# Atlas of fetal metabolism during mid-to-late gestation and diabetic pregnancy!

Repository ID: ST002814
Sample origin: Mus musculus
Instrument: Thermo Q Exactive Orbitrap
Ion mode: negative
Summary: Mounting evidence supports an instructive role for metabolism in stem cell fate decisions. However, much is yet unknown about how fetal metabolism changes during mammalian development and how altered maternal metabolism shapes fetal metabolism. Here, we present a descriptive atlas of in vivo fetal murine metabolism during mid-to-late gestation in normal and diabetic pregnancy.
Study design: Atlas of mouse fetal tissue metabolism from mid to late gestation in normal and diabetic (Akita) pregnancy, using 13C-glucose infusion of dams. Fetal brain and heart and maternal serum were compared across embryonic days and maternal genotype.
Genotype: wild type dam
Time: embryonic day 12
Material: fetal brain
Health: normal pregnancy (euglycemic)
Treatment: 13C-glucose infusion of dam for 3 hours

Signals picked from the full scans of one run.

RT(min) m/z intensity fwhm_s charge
0.43 167.0519 2.5e4 17 -
0.78 165.9964 1.6e4 64 -
0.83 166.0600 2.3e4 71 -
0.83 166.0638 1.2e4 24 -
0.94 182.9557 8.1e4 37 -
0.94 167.0520 2.4e4 38 -
0.94 184.9527 2.0e4 27 -
1.00 166.0458 2.5e4 41 -
1.00 166.0769 2.5e4 27 -
1.00 182.9388 1.8e4 13 -
1.11 182.9296 3.3e4 37 -
1.23 183.0287 5.3e4 17 -
1.23 99.0070 1.1e4 41 -
1.39 864.5716 2.1e5 15 -
1.39 862.5556 2.0e5 15 -
1.39 416.7585 2.0e5 12 -
1.39 911.5595 1.9e5 15 1
1.39 465.3016 1.5e5 14 -
1.39 92.7266 1.4e5 12 -
1.39 98.1718 1.3e5 12 -
1.39 745.4990 7.8e4 15 -
1.43 714.5043 1.9e5 35 1
1.43 750.5396 1.7e5 40 -
1.43 909.5443 1.6e5 18 -
1.43 470.2539 1.5e5 29 -
1.43 890.5533 1.4e5 35 -
1.43 736.4887 1.2e5 20 -
1.43 121.3207 1.1e5 20 -
1.43 335.1505 9.8e4 23 -
1.43 367.3564 9.7e4 26 -
1.48 335.1844 2.1e5 26 -
1.48 740.5191 1.8e5 32 -
1.48 77.4776 1.7e5 17 -
1.48 768.5241 1.7e5 31 -
1.48 560.3329 1.7e5 26 -
1.48 309.1728 1.4e5 32 -
1.48 321.2089 1.4e5 20 -
1.48 337.3096 1.4e5 17 -
1.48 337.2038 1.4e5 26 -
1.48 681.2929 1.4e5 20 -
1.48 558.3169 1.3e5 14 -
1.48 223.0268 1.3e5 32 -
1.48 894.5814 1.2e5 14 -
1.48 586.3477 1.1e5 12 -
1.48 341.2683 1.1e5 17 -
1.48 616.3585 9.5e4 26 -
1.48 326.1459 8.1e4 17 -
1.48 584.3324 7.5e4 12 -
1.48 77.4765 6.9e4 12 -
1.53 255.1763 2.1e5 20 -
1.53 280.1971 2.1e5 29 -
1.53 283.1978 1.9e5 26 -
1.53 339.3247 1.9e5 20 -
1.53 303.1982 1.8e5 26 -
1.53 814.5191 1.5e5 31 -
1.53 275.1671 1.4e5 17 -
1.53 305.2468 1.4e5 17 -
1.53 546.3173 1.3e5 14 -
1.53 277.2161 1.1e5 17 -
1.53 267.0908 1.1e5 17 -
1.53 359.1433 9.5e4 20 -
1.53 473.2797 9.4e4 14 -
1.53 485.5646 9.0e4 14 -
1.57 371.2780 2.1e5 23 -
1.57 297.2782 2.1e5 26 -
1.57 197.1531 2.0e5 20 -
1.57 91.2427 1.9e5 26 -
1.57 250.1436 1.8e5 26 -
1.57 311.2212 1.6e5 23 -
1.57 417.3201 1.5e5 26 -
1.57 892.5661 1.5e5 40 -
1.57 310.3103 1.5e5 20 -
1.57 469.2457 1.4e5 17 -
1.57 485.3991 1.4e5 20 -
1.57 403.3048 1.3e5 29 -
1.57 381.2297 1.2e5 14 -
1.57 641.5690 1.1e5 17 -
1.57 309.2780 1.1e5 23 -
1.57 418.3149 8.9e4 17 -
1.57 602.3431 8.9e4 17 -
1.57 530.3226 8.1e4 23 -
1.62 412.1873 2.1e5 26 -
1.62 283.1905 2.1e5 15 -
1.62 270.2064 2.0e5 17 -
1.62 233.1531 1.9e5 17 -
1.62 613.5383 1.9e5 14 -
1.62 716.5195 1.9e5 32 -
1.62 249.1484 1.8e5 20 -
1.62 227.1650 1.8e5 15 -
1.62 193.1216 1.7e5 20 -
1.62 168.9877 1.6e5 14 -
1.62 255.2894 1.6e5 23 -
1.62 585.5068 1.6e5 11 -
1.62 241.1795 1.5e5 14 -
1.62 502.2921 1.5e5 20 -
1.62 896.5962 1.4e5 29 -
1.62 283.3291 1.4e5 41 -
1.62 88.0611 1.3e5 37 -
1.62 480.2699 1.2e5 26 -
1.62 528.2700 1.2e5 23 -
1.62 322.2372 1.2e5 23 -
1.62 91.1757 1.0e5 35 -
1.62 90.9517 9.3e4 29 -
1.62 403.1872 8.1e4 15 -
1.62 251.1999 8.0e4 23 -
1.62 70.3167 6.6e4 11 -
1.67 250.0740 2.1e5 9 -
1.67 183.1372 2.1e5 20 -
1.67 320.0402 1.7e5 15 -
1.67 239.1275 1.7e5 26 -
1.67 341.2425 1.6e5 20 -
1.67 599.3169 1.5e5 23 -
1.67 221.1531 1.5e5 17 -
1.67 375.3097 1.4e5 29 -
1.67 260.0947 1.2e5 17 -
1.67 313.2366 1.2e5 20 -
1.67 223.1324 1.1e5 20 -
1.67 290.2110 1.1e5 12 -
1.67 710.4220 9.7e4 35 -
1.67 195.1374 9.4e4 20 -
1.67 402.9999 9.0e4 12 -
1.67 277.1430 8.7e4 20 -
1.67 88.0597 8.0e4 31 -
1.67 273.1333 7.2e4 30 -
1.72 283.2942 2.1e5 23 -
1.72 198.1846 2.0e5 17 -
1.72 153.0902 2.0e5 14 -
1.72 185.1166 1.9e5 29 -
1.72 796.5539 1.9e5 40 -
1.72 356.1698 1.8e5 17 -
1.72 323.2685 1.5e5 17 -
1.72 241.1432 1.5e5 32 -
1.72 213.1480 1.5e5 15 -
1.72 199.1323 1.5e5 20 -
1.72 181.1217 1.3e5 17 -
1.72 280.3045 1.2e5 26 -
1.72 307.2741 1.1e5 20 -
1.72 464.3120 1.0e5 29 -
1.72 308.2580 9.3e4 17 -
1.72 166.0387 9.2e4 26 -
1.72 221.1168 8.3e4 23 -
1.72 195.1011 7.0e4 20 -
1.77 436.2808 1.9e5 20 -
1.77 468.2359 1.7e5 17 2
1.77 281.1380 1.3e5 30 -
1.77 450.2603 1.3e5 17 -
1.77 763.5566 1.3e5 32 -
1.77 462.2969 1.2e5 20 -
1.77 196.1326 1.2e5 14 -
1.77 283.1539 1.2e5 17 -
1.77 151.0383 1.0e5 33 -
1.77 526.2917 9.7e4 17 -
1.77 111.0434 9.1e4 20 -
1.77 229.1432 6.2e4 33 -
1.82 187.0958 2.1e5 26 -
1.82 604.3224 1.7e5 23 -
1.82 409.2339 1.5e5 20 -
1.82 343.1895 1.4e5 14 -
1.82 433.1484 1.3e5 17 -
1.82 200.0912 1.3e5 11 -
1.82 168.1012 1.3e5 12 -
1.82 257.1381 1.1e5 18 -
1.82 182.1170 1.0e5 17 -
1.82 217.1066 8.7e4 24 -
1.86 253.0706 2.0e5 15 -
1.86 554.3056 1.5e5 17 -
1.86 243.1223 1.5e5 18 -
1.86 415.1379 1.3e5 29 -
1.86 213.1116 1.2e5 17 -
1.91 313.1180 1.8e5 15 -
1.91 341.2787 1.6e5 32 -
1.91 136.0386 1.5e5 15 -
1.91 283.3117 1.4e5 17 -
1.91 145.1215 1.3e5 12 -
1.91 201.1117 1.2e5 20 -
1.91 241.1065 1.1e5 18 -
1.91 175.0958 1.1e5 12 -
1.91 528.2897 1.0e5 12 -
1.91 156.1012 8.5e4 26 -
1.91 239.0910 8.2e4 12 -
1.91 197.0803 6.9e4 22 -
1.91 965.5089 5.9e4 18 -
1.96 199.0960 2.1e5 20 -
1.96 194.9870 2.0e5 12 -
1.96 185.0802 2.0e5 26 -
1.96 207.0104 1.7e5 9 -
1.96 183.1010 1.7e5 32 -
1.96 178.0492 1.7e5 16 -
1.96 155.0696 1.2e5 24 -
1.96 181.9900 1.0e5 12 -
1.96 903.9606 7.3e4 9 -
1.96 215.0909 7.2e4 19 -
1.96 182.9348 7.1e4 135 -
1.96 227.0910 5.7e4 31 -
1.96 283.3196 5.7e4 28 -
1.96 259.1172 4.5e4 18 -
2.01 200.1276 2.1e5 12 -
2.01 145.0488 1.9e5 53 -
2.01 283.1174 1.6e5 9 -
2.01 306.0749 1.6e5 9 -
2.01 184.0963 1.1e5 15 -
2.01 149.0590 1.1e5 12 -
2.01 226.1070 1.1e5 26 -
2.01 203.0909 1.1e5 12 -
2.01 152.0698 9.4e4 18 -
2.01 201.0751 9.3e4 59 -
2.01 127.0383 9.2e4 30 -
2.11 188.0911 1.9e5 47 -
2.11 184.0597 8.0e4 69 -
2.11 156.0649 5.0e4 153 -
2.11 215.0546 4.2e4 35 -
2.11 204.0318 3.8e4 32 -
2.17 237.0899 1.1e5 88 -
2.17 103.0747 5.7e4 22 -
2.17 208.0595 3.5e4 32 -
2.22 116.9267 1.3e5 13 -
2.22 206.0207 9.4e4 19 -
2.22 242.0057 8.1e4 16 -
2.22 214.9864 7.1e4 19 -
2.22 189.0288 4.3e4 38 -
2.27 296.0806 9.5e4 34 -
2.27 139.0053 5.4e4 66 -
2.27 149.0260 5.0e4 38 -
2.27 192.9889 4.6e4 12 -
2.27 188.0333 3.2e4 44 -
2.27 244.1174 3.2e4 35 -
2.27 246.0425 2.6e4 41 -
2.32 170.9951 1.9e5 153 -
2.32 121.0207 1.8e5 34 -
2.32 121.0361 1.0e5 25 -
2.32 182.9542 7.3e4 50 -
2.32 93.0329 6.5e4 69 -
2.32 170.0997 6.0e4 69 -
2.32 99.0070 5.8e4 63 -
2.32 210.0789 3.9e4 35 -
2.32 206.1381 3.2e4 38 -
2.32 116.0417 2.6e4 41 -
2.32 184.9509 2.6e4 98 -
2.32 231.1335 2.5e4 47 -
2.37 176.0369 1.8e5 44 -
2.37 99.0434 1.4e5 47 -
2.37 283.2821 6.0e4 22 -
2.37 173.0339 5.2e4 41 -
2.37 118.0392 3.8e4 19 -
2.37 221.0803 1.7e4 82 -
2.43 121.0086 2.0e5 19 -
2.43 232.1174 5.3e4 44 -
2.43 146.0262 3.9e4 41 -
2.48 242.9812 1.1e5 41 -
2.48 154.9967 9.2e4 19 -
2.48 114.9347 3.9e4 38 -
2.48 304.0770 2.9e4 29 -
2.48 112.0386 2.7e4 169 -
2.48 116.9327 2.5e4 25 -
2.48 141.0174 2.0e4 54 -
2.53 241.0814 8.4e4 32 -
2.53 130.9292 6.8e4 32 -
2.53 123.9004 5.6e4 44 -
2.53 277.0581 4.2e4 25 -
2.53 132.9274 3.1e4 29 -
2.53 187.1151 3.0e4 47 -
2.53 126.0543 2.9e4 57 -
2.53 361.0440 2.8e4 38 -
2.53 208.0636 1.9e4 19 -
2.53 77.0129 1.8e4 83 -
2.59 116.9267 1.3e5 19 -
2.59 184.9661 4.7e4 35 -
2.59 132.8660 4.1e4 28 -
2.59 105.9343 3.5e4 38 -
2.59 177.0400 2.6e4 41 -
2.59 130.0129 2.2e4 25 -
2.64 190.0162 1.4e5 35 -
2.64 197.0212 5.8e4 29 -
2.64 163.0132 2.0e4 29 -
2.64 119.0233 1.9e4 25 -
2.69 126.0370 4.5e4 35 -
2.69 161.0802 2.9e4 35 -
2.69 187.1069 2.2e4 60 -
2.69 196.0069 2.1e4 25 -
2.69 260.1278 2.0e4 70 -
2.69 217.0701 1.7e4 25 -
2.69 203.0547 1.5e4 35 -
2.74 121.0191 1.3e5 41 -
2.74 138.0543 1.2e5 41 -
2.74 151.0494 1.1e5 32 -
2.74 121.0167 7.7e4 25 -
2.74 144.0648 6.0e4 60 -
2.74 137.9388 4.6e4 248 -
2.74 122.0229 2.6e4 141 -
2.74 178.0248 2.6e4 25 -
2.74 182.9799 2.3e4 51 -
2.74 125.8984 2.2e4 35 -
2.74 114.9563 1.5e4 102 -
2.74 199.0166 1.5e4 16 -
2.79 177.0210 1.1e5 28 -
2.79 192.0318 9.2e4 38 -
2.79 195.0143 4.1e4 35 -
2.79 145.0236 3.7e4 35 -
2.79 188.0007 3.5e4 16 -
2.79 151.0053 2.7e4 48 -
2.79 243.1335 2.5e4 79 -
2.79 168.0647 2.1e4 44 -
2.79 106.9419 1.8e4 19 -
2.79 228.9302 1.7e4 38 -
2.79 100.0208 1.7e4 79 -
2.85 182.9545 7.1e4 60 -
2.85 199.0594 6.5e4 22 -
2.85 136.0135 5.2e4 29 -
2.85 153.9798 4.5e4 32 -
2.85 182.8979 4.3e4 35 -
2.85 113.0338 3.8e4 47 -
2.85 188.0548 3.8e4 79 -
2.85 290.0278 3.4e4 70 -
2.85 201.0862 3.3e4 44 -
2.85 272.0174 2.8e4 76 -
2.85 217.1178 2.6e4 44 -
2.85 162.0291 2.2e4 28 -
2.85 277.1180 1.7e4 25 -
2.85 95.0234 1.7e4 57 -
2.85 261.0536 1.6e4 22 -
2.85 314.1343 1.4e4 38 -
2.90 121.0469 7.7e4 19 -
2.90 155.0695 5.5e4 29 -
2.90 253.0849 5.0e4 261 -
2.90 218.9992 3.3e4 41 -
2.90 89.0501 3.1e4 44 -
2.90 154.0618 2.9e4 16 -
2.90 266.0091 1.6e4 57 -
2.90 165.9959 1.5e4 16 -
2.90 156.9415 1.4e4 38 -
2.90 206.9483 1.3e4 45 -
2.90 185.0551 1.3e4 57 -
2.96 133.9900 1.8e5 29 -
2.96 138.0178 1.1e5 51 -
2.96 217.0022 1.0e5 41 -
2.96 158.0441 8.0e4 41 -
2.96 292.1388 4.9e4 90 -
2.96 223.0742 4.6e4 44 -
2.96 230.1381 4.4e4 51 -
2.96 119.0697 4.0e4 32 -
2.96 197.9616 3.5e4 19 -
2.96 182.9957 3.0e4 22 -
2.96 312.0094 2.5e4 57 -
2.96 376.1206 2.1e4 35 -
2.96 281.0877 2.1e4 25 -
2.96 184.8926 1.7e4 16 -
2.96 164.9845 1.7e4 16 -
2.96 151.0148 1.6e4 19 -
2.96 152.0448 1.5e4 29 -
2.96 198.0392 1.2e4 28 -
3.01 160.0961 5.4e4 54 -
3.01 290.0616 5.4e4 32 1
3.01 186.1483 5.3e4 44 -
3.01 397.1706 4.0e4 25 -
3.01 166.0290 2.5e4 191 -
3.01 184.9316 2.2e4 264 -
3.01 100.0387 2.2e4 83 -
3.01 294.1451 2.1e4 45 -
3.01 103.0265 2.1e4 54 -
3.01 145.1216 1.8e4 217 -
3.06 227.0657 1.8e5 32 1
3.06 446.1755 1.6e5 32 1
3.06 136.9974 9.9e4 22 -
3.06 255.0870 2.9e4 67 -
3.06 204.9117 1.9e4 73 -
3.06 230.0759 1.8e4 25 -
3.06 449.1857 1.8e4 22 -
3.06 259.0129 1.7e4 41 -
3.06 182.9759 1.7e4 76 -
3.06 460.1918 1.4e4 16 -
3.06 105.0426 1.2e4 22 -
3.11 163.0698 7.8e4 44 -
3.11 186.0389 5.4e4 35 -
3.11 111.0070 3.1e4 60 -
3.11 162.0664 2.9e4 38 -
3.11 182.9458 2.5e4 51 -
3.11 249.0481 2.0e4 28 -
3.11 168.9977 1.8e4 35 -
3.11 438.1527 1.7e4 19 -
3.17 262.0658 4.7e4 38 -
3.17 207.0645 2.4e4 35 -
3.17 298.1315 2.3e4 41 -
3.17 252.0862 2.1e4 48 -
3.17 160.0232 1.8e4 76 -
3.17 232.1449 1.8e4 35 -
3.17 136.9896 1.8e4 70 -
3.17 219.0994 1.7e4 41 -
3.17 149.0450 1.6e4 29 -
3.22 179.0333 6.5e4 38 -
3.22 218.1130 4.0e4 38 -
3.22 218.0660 3.7e4 48 -
3.22 146.0804 3.6e4 48 -
3.22 462.1892 3.2e4 98 -
3.22 218.1109 3.1e4 38 -
3.22 154.0127 2.9e4 35 -
3.22 140.9763 2.5e4 70 -
3.22 182.0443 2.5e4 38 -
3.22 136.0056 2.4e4 35 -
3.22 256.0578 1.7e4 41 -
3.22 224.0662 1.6e4 35 -
